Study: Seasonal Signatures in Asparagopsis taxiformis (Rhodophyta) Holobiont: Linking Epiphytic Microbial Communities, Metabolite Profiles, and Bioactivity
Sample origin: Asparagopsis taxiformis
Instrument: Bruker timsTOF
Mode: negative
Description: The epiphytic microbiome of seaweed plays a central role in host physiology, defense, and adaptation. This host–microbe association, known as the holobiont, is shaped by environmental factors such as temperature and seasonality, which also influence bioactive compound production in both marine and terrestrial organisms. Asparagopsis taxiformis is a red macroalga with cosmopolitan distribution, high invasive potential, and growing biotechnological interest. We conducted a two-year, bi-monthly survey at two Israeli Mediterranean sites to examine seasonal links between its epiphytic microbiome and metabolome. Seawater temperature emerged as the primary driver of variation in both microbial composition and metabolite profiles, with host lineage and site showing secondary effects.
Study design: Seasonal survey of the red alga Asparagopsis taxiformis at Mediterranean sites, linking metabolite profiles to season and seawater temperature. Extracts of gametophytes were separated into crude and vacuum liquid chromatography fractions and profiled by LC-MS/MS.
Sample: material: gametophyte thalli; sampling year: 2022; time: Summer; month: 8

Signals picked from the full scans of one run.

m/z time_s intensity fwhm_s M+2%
421.148 621 1.3e3 15 -
517.289 623 1.9e3 17 -
789.574 625 2.7e3 19 -
729.569 627 3.0e3 13 -
419.152 627 2.8e3 82 -
524.782 627 2.1e3 11 -
428.840 627 2.0e3 8 -
689.317 627 1.6e3 23 -
487.365 627 1.6e3 28 -
171.103 627 1.2e3 26 -
724.457 629 2.8e3 112 -
705.508 629 1.9e3 32 -
916.602 629 1.8e3 9 -
221.155 629 1.6e3 25 -
775.559 629 1.5e3 17 -
340.330 629 1.3e3 17 -
688.860 629 1.1e3 17 -
927.470 631 3.4e3 15 -
611.385 631 3.0e3 30 -
888.697 631 2.8e3 9 -
451.453 631 1.9e3 42 -
367.262 631 1.7e3 38 -
480.308 631 1.4e3 13 -
609.394 632 3.4e3 9 -
648.312 632 1.9e3 17 -
813.528 632 1.8e3 8 -
669.410 632 1.4e3 17 -
421.150 632 1.3e3 15 -
378.296 632 1.2e3 13 -
344.281 634 2.2e3 11 -
607.456 634 1.4e3 17 -
446.242 634 1.2e3 23 -
851.510 636 2.6e3 43 -
645.513 636 2.2e3 61 -
665.490 636 2.0e3 70 -
585.361 636 1.9e3 76 -
725.456 636 1.7e3 83 -
688.399 636 1.4e3 19 -
736.289 638 2.9e3 11 -
841.482 638 2.3e3 38 -
751.538 638 2.1e3 59 -
124.924 638 2.0e3 77 -
833.677 640 3.0e3 100 -
282.281 640 2.4e3 23 -
991.383 640 2.3e3 11 -
365.285 640 2.1e3 21 -
549.423 640 1.8e3 92 -
345.283 640 1.7e3 50 -
299.259 640 1.6e3 40 -
236.106 640 1.3e3 42 -
872.702 642 3.5e3 9 -
363.185 642 2.7e3 116 -
198.898 642 2.1e3 42 -
977.368 642 1.9e3 8 -
693.508 642 1.7e3 8 -
536.823 644 3.4e3 8 -
746.347 644 2.8e3 23 -
571.459 644 1.5e3 11 -
931.421 646 3.2e3 11 53
788.673 646 3.1e3 67 -
762.580 646 2.5e3 70 -
732.331 646 2.0e3 17 -
731.628 646 1.8e3 51 -
591.338 646 1.4e3 46 -
656.459 648 3.2e3 70 -
738.473 648 2.9e3 51 -
706.586 648 2.7e3 54 -
537.397 648 2.7e3 76 -
905.458 648 2.4e3 11 -
659.296 648 2.4e3 24 -
842.480 648 1.8e3 72 -
979.462 648 1.8e3 15 -
647.307 648 1.6e3 26 -
719.172 648 1.5e3 8 -
129.056 648 1.4e3 45 -
719.551 649 3.4e3 37 -
539.327 649 3.4e3 61 -
953.419 649 3.3e3 22 -
525.311 649 3.3e3 120 -
172.958 649 3.2e3 41 -
569.329 649 3.0e3 69 55
1211.753 649 2.5e3 15 64
955.416 649 2.2e3 19 -
443.142 649 2.2e3 76 -
425.186 649 2.2e3 70 -
707.580 649 1.9e3 47 -
765.556 649 1.8e3 42 -
779.515 649 1.8e3 31 -
320.999 649 1.7e3 8 -
669.605 649 1.7e3 43 -
625.400 649 1.6e3 44 -
795.558 649 1.6e3 18 -
631.497 649 1.5e3 23 -
657.337 649 1.3e3 29 -
1173.761 651 3.1e3 15 -
367.163 651 2.8e3 80 -
357.320 651 2.7e3 51 -
517.285 651 2.5e3 33 -
433.264 651 1.7e3 66 -
719.720 651 1.5e3 8 -
